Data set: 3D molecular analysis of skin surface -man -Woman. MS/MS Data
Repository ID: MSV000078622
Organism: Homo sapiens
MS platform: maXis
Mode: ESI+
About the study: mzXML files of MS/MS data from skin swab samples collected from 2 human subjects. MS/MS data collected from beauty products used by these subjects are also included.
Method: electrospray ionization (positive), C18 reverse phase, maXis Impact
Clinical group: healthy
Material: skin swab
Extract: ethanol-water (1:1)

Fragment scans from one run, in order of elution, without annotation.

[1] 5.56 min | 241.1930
#m/z|Intensity
224.139|0.762
221.196|0.813
217.946|0.526
210.173|0.509
205.123|0.593
203.175|0.678
199.128|0.848
198.096|0.610
194.083|0.305
191.084|0.576
189.125|1.000
181.197|0.390
181.087|0.661
171.150|0.762
160.990|0.526
157.103|0.678
157.083|0.593
143.040|0.356
139.114|0.899
137.096|0.813
131.922|0.102
115.058|0.407

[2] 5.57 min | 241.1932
#m/z|Intensity
239.135|0.597
239.092|0.672
239.018|1.000
234.910|0.313
223.198|0.687
223.112|0.418
223.011|0.687
203.167|0.836
200.151|0.687
199.111|0.388
193.139|0.806
185.093|0.702
179.073|0.956
171.025|0.403
167.107|0.493
163.078|0.851
131.002|0.642
121.931|0.627
119.013|0.702
98.854|0.732

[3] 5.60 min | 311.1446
#m/z|Intensity
309.206|0.678
309.122|0.732
301.165|0.786
293.251|0.500
270.179|0.786
268.086|0.786
255.081|0.411
250.184|0.678
247.175|0.589
245.226|0.857
235.209|0.696
234.142|0.322
228.979|0.553
228.115|0.643
194.133|0.804
184.012|0.839
181.103|0.786
171.971|0.893
167.105|0.804
156.876|0.589
155.141|0.536
147.083|1.000
145.027|0.643
142.936|0.786
139.918|0.750
127.114|0.732
113.062|0.839
112.072|0.768

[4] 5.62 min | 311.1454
#m/z|Intensity
309.290|0.487
309.210|0.382
309.133|0.513
307.899|0.355
296.316|0.777
293.205|0.447
277.211|0.368
275.236|1.000
252.159|0.434
228.118|0.790
195.104|0.606
190.040|0.329
178.100|0.447
177.018|0.342
142.941|0.921
137.129|0.592

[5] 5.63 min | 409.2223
#m/z|Intensity
407.283|0.470
407.246|0.426
367.367|0.456
367.135|0.529
364.205|0.706
352.217|0.750
350.851|0.088
344.931|0.265
344.185|0.544
343.270|0.235
327.159|0.750
299.231|0.573
291.155|0.500
266.248|0.676
265.187|0.618
260.037|1.000
238.929|0.809
237.151|0.162
229.051|0.588
219.141|0.514
217.151|0.441
214.045|0.544
171.014|0.867
156.829|0.529
149.094|0.544
115.045|0.603

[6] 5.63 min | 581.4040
#m/z|Intensity
579.339|0.895
579.305|0.874
578.664|0.726
565.375|0.379
565.309|0.474
542.603|0.505
539.345|0.484
465.209|0.516
441.905|0.358
426.390|0.463
423.780|0.558
410.280|0.432
373.215|0.432
364.995|0.453
338.317|0.695
333.154|0.368
314.118|0.379
312.219|0.411
312.135|1.000
311.127|0.379
293.227|0.421
293.016|0.347
279.195|0.526
278.146|0.347
261.126|0.400
247.134|0.432
243.134|0.610
242.176|0.379
236.171|0.432
227.125|0.400
171.103|0.463
151.149|0.474
139.088|0.379
133.101|0.411
115.069|0.421
113.060|0.400

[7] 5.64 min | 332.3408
#m/z|Intensity
330.269|0.557
325.200|0.656
317.279|0.836
315.279|0.623
315.230|0.508
314.343|0.377
314.301|0.590
310.681|0.705
307.969|0.508
296.292|0.836
284.293|0.525
275.190|0.705
261.101|0.705
259.210|0.426
258.157|0.508
252.272|0.672
248.105|1.000
237.160|0.459
232.106|0.967
225.224|0.787
223.064|0.508
212.069|0.689
197.950|0.574
189.130|0.623
188.146|0.475
153.899|0.164
117.002|0.885
87.972|0.525

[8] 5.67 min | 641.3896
#m/z|Intensity
639.330|0.360
629.611|0.387
623.339|0.567
607.326|0.478
585.366|0.333
582.294|0.414
581.281|0.369
570.208|0.396
549.449|0.441
524.275|0.423
518.250|0.387
478.780|0.532
453.244|1.000
416.238|0.351
415.237|0.883
409.225|0.333
397.219|0.387
387.168|0.522
375.109|0.351
343.132|0.567
339.200|0.396
315.152|0.342
313.202|0.351
281.034|0.333
264.307|0.387
260.175|0.360
257.818|0.577
243.140|0.387
230.098|0.459
224.103|0.351
209.120|0.378
205.126|0.387
145.097|0.378
133.074|0.532
109.063|0.387
95.082|0.324

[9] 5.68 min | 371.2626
#m/z|Intensity
369.310|0.488
369.247|0.417
355.012|0.500
351.209|0.726
349.183|0.310
329.048|0.440
327.671|0.500
313.124|0.369
313.015|0.405
311.131|0.274
309.175|0.310
294.858|0.452
291.020|0.452
288.104|0.583
282.280|0.512
282.163|0.464
279.186|0.798
278.239|0.536
273.111|0.405
268.264|1.000
265.885|0.464
257.113|0.583
255.235|0.857
254.858|0.702
253.228|0.702
252.108|0.369
237.194|0.357
233.111|0.452
214.097|0.536
193.800|0.571
188.152|0.488
169.944|0.488
165.091|0.393
156.978|0.428
136.119|0.476
95.086|0.512

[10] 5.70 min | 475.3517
#m/z|Intensity
472.578|0.616
472.292|1.000
470.270|0.633
454.256|0.616
445.250|0.600
441.943|0.650
435.026|0.633
433.947|0.833
425.158|0.817
415.193|0.566
414.739|0.566
413.285|0.566
395.197|0.767
386.041|0.767
380.703|0.983
365.311|0.933
346.204|0.600
339.248|0.650
337.235|0.650
293.227|0.767
293.169|0.550
285.213|0.800
259.140|0.550
246.972|0.616
239.138|0.666
227.131|0.666
223.100|0.700
203.067|0.850
199.165|0.616
191.111|0.566
169.048|0.783
159.102|0.767
153.063|0.716
145.015|0.633
133.104|0.750
111.047|0.800

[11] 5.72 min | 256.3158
#m/z|Intensity
229.078|0.933
225.039|0.800
219.085|0.717
218.208|0.750
216.131|0.583
204.186|0.483
197.145|0.767
195.205|0.750
195.176|0.667
193.936|0.717
171.066|0.750
149.135|0.600
143.901|0.567
139.112|0.750
135.116|0.850
133.170|0.767
111.990|1.000
105.065|0.717

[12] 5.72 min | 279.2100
#m/z|Intensity
277.224|0.771
277.182|0.813
277.048|0.604
270.169|1.000
260.034|0.709
259.165|0.875
247.040|0.667
219.017|0.646
183.085|0.750
175.148|0.833
153.127|0.896
113.060|0.813
109.105|0.896

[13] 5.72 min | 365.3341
#m/z|Intensity
363.738|0.635
363.318|0.750
363.263|0.481
363.218|0.943
363.176|0.520
362.702|0.808
350.206|1.000
347.170|0.789
346.211|0.962
345.297|0.866
341.690|0.750
341.226|0.750
324.264|0.885
323.126|0.866
312.831|0.616
308.993|0.635
305.213|1.000
303.234|0.481
303.161|0.462
302.978|0.500
301.103|0.327
279.289|0.827
279.192|0.827
275.197|0.789
261.731|0.520
256.019|0.789
247.140|0.481
244.828|0.577
235.151|0.539
232.097|0.981
231.055|0.404
192.144|0.769
186.050|0.327
155.138|0.596
126.124|0.731
107.886|0.558

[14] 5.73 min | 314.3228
#m/z|Intensity
312.276|0.362
312.149|0.404
298.302|0.521
297.286|0.543
296.294|1.000
295.231|0.521
278.222|0.404
272.897|0.521
272.181|0.234
268.265|0.351
259.319|0.255
253.171|0.468
245.058|0.415
239.196|0.372
212.768|0.585
189.163|0.521
188.146|0.383
169.125|0.372
155.104|0.564
149.063|0.404
146.072|0.425
116.072|0.106
106.067|0.606
100.073|0.478

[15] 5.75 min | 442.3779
#m/z|Intensity
440.860|0.481
440.354|0.630
440.212|0.457
439.751|0.617
434.747|0.506
424.235|0.272
397.149|0.555
395.715|0.543
395.126|0.296
393.245|0.531
384.966|0.580
380.287|0.272
367.241|0.531
344.029|0.222
337.132|0.432
336.935|0.765
318.077|0.506
317.250|0.407
313.191|0.432
312.923|0.481
282.276|1.000
279.096|0.358
269.185|0.617
266.030|0.370
263.240|0.395
259.171|0.457
214.111|0.531
202.982|0.592
199.173|0.444
197.019|0.420
193.034|0.851
177.087|0.679
168.050|0.630
150.072|0.543
134.998|0.457
100.989|0.531

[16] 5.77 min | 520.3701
#m/z|Intensity
518.358|0.573
518.315|0.742
518.250|0.393
517.357|0.393
503.336|0.382
502.333|0.618
487.365|0.461
485.324|0.371
483.109|0.416
473.244|0.382
459.155|0.517
453.340|0.438
447.162|0.393
442.683|0.483
425.314|0.607
408.315|0.551
402.885|0.382
383.234|0.371
374.173|0.427
373.130|0.427
344.971|0.427
337.103|0.416
319.185|0.584
277.211|0.495
269.185|0.382
267.160|0.382
251.092|0.382
226.271|0.450
195.099|0.393
184.074|1.000
177.118|0.539
166.062|0.472
132.057|0.584
125.000|0.944
111.082|0.596
104.104|0.551

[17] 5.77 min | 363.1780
#m/z|Intensity
361.230|0.541
361.188|0.557
361.146|0.721
361.101|0.524
341.234|0.721
341.167|0.443
340.190|0.771
329.268|0.639
327.224|0.606
325.139|0.524
316.188|0.902
305.136|0.360
298.708|0.868
271.010|0.491
267.158|0.902
259.861|0.098
252.166|0.082
247.911|0.475
227.119|0.491
204.075|0.705
191.106|0.606
167.089|0.557
130.982|0.852
127.114|0.771
120.973|1.000
105.069|0.590
95.049|0.213

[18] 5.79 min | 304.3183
#m/z|Intensity
299.358|0.539
297.962|0.635
285.287|0.596
284.290|0.904
276.165|1.000
271.171|0.673
245.173|0.885
212.272|0.539
212.235|0.866
204.977|0.808
201.203|0.808
200.132|0.558
199.140|0.712
189.130|0.904
179.134|0.750
175.111|0.750
127.035|0.481
125.098|0.712
109.107|0.943
91.056|0.404
80.053|0.250

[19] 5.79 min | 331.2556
#m/z|Intensity
329.210|0.149
329.171|0.116
323.247|0.142
317.077|0.193
315.205|0.164
311.151|0.167
293.176|0.189
289.142|0.167
273.186|0.222
273.009|0.149
272.201|0.189
271.205|1.000
271.167|0.131
271.020|0.138
265.210|0.200
244.177|0.149
239.255|0.109
236.976|0.135
230.986|0.215
218.949|0.149
214.977|0.182
209.106|0.142
197.047|0.127
187.010|0.131
186.972|0.160
169.125|0.160
154.094|0.189
148.123|0.178
140.001|0.087
123.143|0.055

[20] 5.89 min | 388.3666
#m/z|Intensity
386.326|0.227
386.283|0.060
386.096|0.102
380.117|0.156
373.157|0.102
367.135|0.048
359.669|0.091
358.202|0.156
357.198|0.102
342.945|0.094
334.652|0.145
327.120|0.099
326.256|0.168
297.173|0.105
270.255|0.318
270.162|0.045
269.812|0.048
269.246|1.000
267.210|0.097
245.120|0.131
231.958|0.111
227.041|0.057
205.060|0.102
197.234|0.111
153.164|0.125
132.079|0.151
127.864|0.051
122.083|0.148
119.063|0.148
100.911|0.122

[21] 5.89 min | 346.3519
#m/z|Intensity
344.384|0.122
344.318|0.286
329.325|0.378
328.321|1.000
321.347|0.449
318.308|0.449
310.306|0.878
305.275|0.551
304.924|0.163
301.003|0.459
290.154|0.439
289.146|0.357
285.253|0.102
285.132|0.306
284.954|0.296
282.250|0.500
267.041|0.480
221.027|0.388
179.089|0.398
178.137|0.439
152.864|0.173
125.031|0.520
124.996|0.592
117.879|0.051

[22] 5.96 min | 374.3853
#m/z|Intensity
372.353|0.555
369.709|0.420
359.873|0.506
357.145|0.580
356.359|0.457
354.356|0.629
339.208|0.457
337.328|1.000
336.331|0.790
336.180|0.555
335.315|0.469
335.174|0.469
324.340|0.543
314.224|0.642
313.321|0.457
304.302|0.407
289.734|0.629
270.195|0.518
259.076|0.605
258.160|0.457
253.214|0.543
251.234|0.568
241.093|0.494
239.150|0.617
211.166|0.444
159.092|0.518
151.151|0.568
149.962|0.457
146.072|0.555
139.147|0.506
136.075|0.642
121.104|0.629
118.083|0.481
111.954|0.432
94.066|0.543
91.058|0.667

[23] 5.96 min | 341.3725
#m/z|Intensity
339.281|0.649
339.253|0.807
339.222|0.755
325.326|0.386
323.140|0.667
311.137|0.632
305.171|0.667
304.858|0.439
302.749|0.474
301.117|0.228
301.069|0.562
298.271|0.807
297.942|0.579
296.293|0.860
294.944|0.421
283.227|0.824
282.283|0.509
282.191|0.930
281.221|1.000
280.244|0.948
240.238|0.895
221.033|0.755
167.079|0.772
165.084|0.913
158.962|0.527

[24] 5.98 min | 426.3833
#m/z|Intensity
424.347|1.000
424.227|0.460
410.313|0.425
401.173|0.506
391.290|0.414
385.158|0.379
384.201|0.356
359.160|0.345
357.145|0.448
339.336|0.310
330.150|0.540
321.094|0.379
313.142|0.333
309.297|0.414
309.154|0.356
308.293|0.816
308.266|0.356
307.264|0.379
307.159|0.368
266.186|0.402
239.061|0.517
225.156|0.483
223.192|0.586
222.937|0.666
213.102|0.322
163.981|0.356
139.986|0.437
136.054|0.598
117.941|0.483
102.130|0.437
97.099|0.379

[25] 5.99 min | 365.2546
#m/z|Intensity
363.180|0.219
349.135|0.180
348.689|0.484
341.149|0.297
336.198|0.320
336.150|0.156
331.268|0.258
325.807|0.094
325.190|0.297
325.143|1.000
301.310|0.266
286.178|0.398
269.182|0.242
237.145|0.367
234.956|0.375
183.068|0.414
127.885|0.344

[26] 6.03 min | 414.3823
#m/z|Intensity
412.343|0.540
412.221|0.302
411.801|0.325
411.260|0.309
407.785|0.254
405.738|0.175
405.655|0.405
405.125|0.222
404.756|0.143
404.300|0.191
395.276|0.214
394.264|0.159
377.297|0.421
376.169|0.246
357.156|0.317
356.029|0.143
355.976|0.175
355.165|0.302
354.292|0.246
353.308|0.413
353.263|0.349
337.750|0.492
333.121|0.262
296.269|0.325
295.267|1.000
287.044|0.206
276.132|0.349
270.074|0.302
254.166|0.238
252.177|0.183
215.187|0.222
185.093|0.334
157.844|0.349
151.117|0.325
134.120|0.349
100.927|0.317

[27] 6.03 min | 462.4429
#m/z|Intensity
460.363|0.938
460.170|0.600
453.289|0.677
451.211|0.738
407.194|0.769
406.002|0.646
402.430|0.815
394.936|0.507
382.284|0.677
379.170|0.631
365.128|0.538
356.340|0.723
355.147|0.769
352.093|0.661
343.214|0.523
341.101|0.507
336.154|0.584
313.331|0.600
312.328|0.523
284.155|0.507
268.291|0.708
265.930|0.784
251.126|0.631
240.985|0.631
236.150|0.554
229.156|0.677
220.155|0.708
207.082|0.600
182.901|0.646
177.110|0.738
145.109|0.523
141.159|0.600
132.100|0.554
114.087|0.554
109.069|1.000
102.093|0.661

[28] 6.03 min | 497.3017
#m/z|Intensity
495.316|1.000
495.273|0.808
495.237|0.654
494.336|0.539
491.071|0.372
482.321|0.564
479.302|0.641
475.254|0.782
471.133|0.628
460.319|0.385
460.268|0.372
459.150|0.577
454.781|0.641
435.258|0.526
430.224|0.397
421.280|0.372
411.159|0.474
409.144|0.474
369.212|0.397
357.145|0.757
356.239|0.423
355.147|0.397
351.242|0.397
293.199|0.436
267.168|0.436
243.019|0.628
231.061|0.500
227.197|0.436
225.152|0.423
215.123|0.526
209.124|0.590
193.103|0.590
180.854|0.526
158.841|0.628
104.136|0.936

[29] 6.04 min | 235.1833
#m/z|Intensity
233.181|0.979
232.155|0.625
219.017|0.500
217.203|0.917
214.986|0.542
191.020|0.625
190.968|0.583
177.126|0.646
143.014|0.250
125.091|0.876
98.985|1.000

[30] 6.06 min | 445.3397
#m/z|Intensity
443.334|0.560
443.257|0.800
443.207|0.720
442.218|0.620
436.899|0.480
425.740|0.720
417.889|0.860
417.161|0.720
416.267|0.780
416.056|0.700
407.319|0.480
406.111|0.620
387.120|0.880
384.685|1.000
366.849|0.760
354.303|0.500
333.060|0.680
329.196|0.680
326.159|0.760
314.961|0.500
314.784|0.300
283.270|0.760
274.912|0.720
259.216|0.780
245.061|0.640
240.982|0.700
223.028|0.600
193.014|0.400
162.968|0.880
138.957|0.680
134.024|0.820

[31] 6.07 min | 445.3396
#m/z|Intensity
443.352|0.556
443.336|0.639
443.225|1.000
443.194|0.570
442.407|0.444
430.690|0.667
420.358|0.472
408.151|0.458
400.735|0.570
397.225|0.431
389.242|0.570
388.120|0.570
386.006|0.403
373.276|0.611
365.151|0.611
359.028|0.472
355.083|0.625
344.292|0.458
340.168|0.625
338.350|0.458
332.947|0.486
259.883|0.611
252.241|0.583
246.084|0.514
240.071|0.431
234.843|0.542
225.054|0.750
216.846|0.556
196.118|0.722
171.098|0.458
153.191|0.514
140.118|0.458
138.053|0.722

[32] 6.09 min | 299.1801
#m/z|Intensity
297.241|0.714
297.076|0.839
294.865|0.196
284.269|0.768
281.184|0.518
277.980|0.607
271.138|0.768
263.140|0.661
258.253|0.964
257.246|0.821
257.151|0.750
252.048|1.000
239.107|0.857
220.211|0.643
209.011|0.750
194.882|0.750
165.099|0.804
163.978|0.643
146.100|0.804
139.131|0.589
132.902|0.607
79.894|0.821

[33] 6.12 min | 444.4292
#m/z|Intensity
442.311|0.500
441.019|0.557
426.406|0.614
426.197|0.586
424.288|0.486
422.221|0.443
420.281|0.500
418.748|0.643
418.374|0.443
409.273|0.543
400.217|0.672
385.458|0.471
385.177|0.643
383.278|0.543
382.360|0.971
373.119|0.886
338.346|1.000
331.127|0.543
327.357|0.800
316.308|0.757
294.315|0.886
288.320|0.871
283.264|0.643
195.107|0.443
180.076|0.471
176.129|0.486
165.086|0.500
146.125|0.657
135.092|0.586
109.103|0.529
102.090|0.686

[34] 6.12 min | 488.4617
#m/z|Intensity
486.272|0.515
480.300|0.576
472.521|0.546
469.338|0.485
453.323|0.485
446.283|0.531
443.978|1.000
440.709|0.713
433.334|0.743
428.130|0.651
427.673|0.515
427.163|0.773
355.177|0.576
348.195|0.561
332.109|0.773
331.978|0.773
329.178|0.500
327.815|0.606
320.331|0.531
298.261|0.500
295.183|0.757
293.179|0.606
279.222|0.561
262.114|0.500
241.155|0.470
241.074|0.561
236.156|0.485
230.055|0.424
227.063|0.713
216.134|0.743
209.135|0.591
193.128|0.531
165.086|0.561
137.101|0.697
133.106|0.667
121.108|0.894

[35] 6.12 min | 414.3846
#m/z|Intensity
412.349|0.785
412.092|0.183
411.353|0.473
410.341|0.344
396.309|0.366
395.138|0.409
393.987|0.505
382.180|0.538
371.157|0.742
360.738|0.333
357.152|0.333
354.270|0.387
346.166|0.667
311.197|0.548
296.271|0.323
295.260|1.000
295.196|0.215
281.245|0.957
242.005|0.301
222.010|0.344
215.932|0.409
209.118|0.441
193.023|0.452
139.114|0.559
137.117|0.097
135.120|0.323
133.081|0.355
127.918|0.430

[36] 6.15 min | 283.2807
#m/z|Intensity
281.762|0.284
281.238|0.135
281.171|1.000
279.212|0.203
265.261|0.906
262.224|0.825
247.256|0.798
247.234|0.500
247.212|0.500
243.236|0.676
241.007|0.486
230.122|0.608
224.019|0.500
205.191|0.459
204.090|0.649
135.051|0.581
126.140|0.500
105.069|0.662
102.063|0.500
94.116|0.473

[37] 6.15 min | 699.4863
#m/z|Intensity
697.869|0.387
697.421|1.000
696.459|0.604
672.940|0.462
663.413|0.377
661.313|0.462
642.388|0.396
616.339|0.528
613.398|0.368
611.320|0.358
608.312|0.481
567.346|0.377
513.545|0.377
494.000|0.425
491.270|0.368
479.298|0.349
473.253|0.453
445.254|0.368
432.299|0.425
430.769|0.585
418.826|0.340
404.364|0.406
402.362|0.368
391.259|0.396
387.242|0.349
374.947|0.415
336.928|0.462
312.142|0.462
278.196|0.472
277.217|0.358
269.914|0.406
258.157|0.462
177.111|0.415
177.015|0.415
110.107|0.368
102.069|0.425

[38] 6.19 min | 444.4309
#m/z|Intensity
442.327|0.150
442.285|0.342
442.248|0.250
442.181|0.283
441.311|0.200
429.271|0.242
425.317|0.175
421.767|0.383
408.287|0.392
391.250|0.217
389.175|0.158
385.208|0.367
353.252|0.300
351.205|0.375
347.241|0.283
345.922|0.525
338.377|0.383
338.347|1.000
334.164|0.258
320.336|0.325
319.185|0.275
315.180|0.208
287.209|0.350
277.784|0.217
255.176|0.317
235.126|0.317
202.993|0.217
161.018|0.233
152.114|0.308
121.834|0.358
105.099|0.283
103.063|0.450

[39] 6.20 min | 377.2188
#m/z|Intensity
377.215|0.093
375.283|0.063
375.247|0.083
375.212|0.074
375.155|0.057
375.116|0.091
374.403|0.068
361.180|0.070
358.202|0.074
343.015|0.078
342.687|0.093
335.126|0.110
334.205|0.070
334.161|0.083
327.144|0.070
320.181|0.101
320.124|0.074
317.222|0.065
300.123|0.076
298.246|0.203
297.241|1.000
297.001|0.091
289.226|0.083
286.141|0.089
248.136|0.078
246.115|0.049
238.876|0.097
227.059|0.068
195.121|0.070
191.106|0.061
175.124|0.078
168.045|0.089
159.929|0.083
133.085|0.080
106.030|0.087
85.055|0.072

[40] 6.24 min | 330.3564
#m/z|Intensity
328.348|0.122
328.313|0.185
314.276|0.171
313.325|0.257
312.363|0.230
312.326|1.000
311.169|0.194
295.317|0.180
294.332|0.167
293.101|0.126
287.202|0.140
285.072|0.131
282.316|0.189
271.705|0.212
271.197|0.153
269.221|0.239
268.999|0.239
265.048|0.153
228.139|0.198
227.134|0.243
215.193|0.162
163.075|0.180
160.113|0.176
119.082|0.180
107.083|0.203
